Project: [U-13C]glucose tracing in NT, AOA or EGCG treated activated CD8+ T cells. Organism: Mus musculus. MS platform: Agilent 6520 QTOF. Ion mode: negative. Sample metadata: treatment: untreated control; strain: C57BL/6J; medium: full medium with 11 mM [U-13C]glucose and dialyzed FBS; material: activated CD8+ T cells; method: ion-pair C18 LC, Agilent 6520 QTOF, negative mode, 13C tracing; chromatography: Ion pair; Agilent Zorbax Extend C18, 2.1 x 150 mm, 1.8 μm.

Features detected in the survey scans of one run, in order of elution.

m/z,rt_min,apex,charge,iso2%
382.121,7.20,1.4e3,-,-
475.145,7.21,4.6e3,1,11
495.089,7.21,3.5e3,1,-
291.077,7.21,2.2e3,-,-
612.170,7.21,1.8e3,-,-
615.177,7.21,1.7e3,-,-
700.137,7.21,1.3e3,-,-
615.180,7.21,1.3e3,-,-
861.221,7.22,2.1e3,1,-
841.275,7.22,1.2e3,-,-
763.244,7.22,1.9e3,-,-
122.984,7.22,1.5e3,-,-
946.311,7.22,1.4e3,1,-
584.166,7.23,2.7e3,-,-
830.234,7.23,1.5e3,1,-
616.176,7.24,3.0e3,1,-
767.232,7.24,2.0e3,1,40
531.086,7.24,2.0e3,-,-
1012.297,7.24,2.6e3,1,14
799.243,7.24,2.6e3,-,-
960.325,7.24,1.8e3,-,-
851.214,7.24,1.6e3,-,-
122.986,7.24,1.5e3,-,-
411.126,7.24,1.5e3,-,-
662.181,7.24,1.5e3,-,-
134.036,7.24,2.4e3,-,-
219.043,7.24,1.3e3,-,-
744.142,7.25,2.4e3,-,-
234.028,7.25,2.0e3,-,-
714.154,7.25,1.8e3,-,-
501.099,7.25,1.4e3,-,-
927.210,7.25,1.4e3,1,-
296.051,7.25,3.2e3,-,-
420.156,7.25,1.6e3,1,-
668.146,7.26,1.2e3,-,-
531.089,7.26,2.5e3,1,-
766.124,7.26,1.6e3,1,-
684.162,7.26,1.2e3,-,-
957.969,7.27,3.3e3,1,-
114.992,7.27,1.2e3,-,-
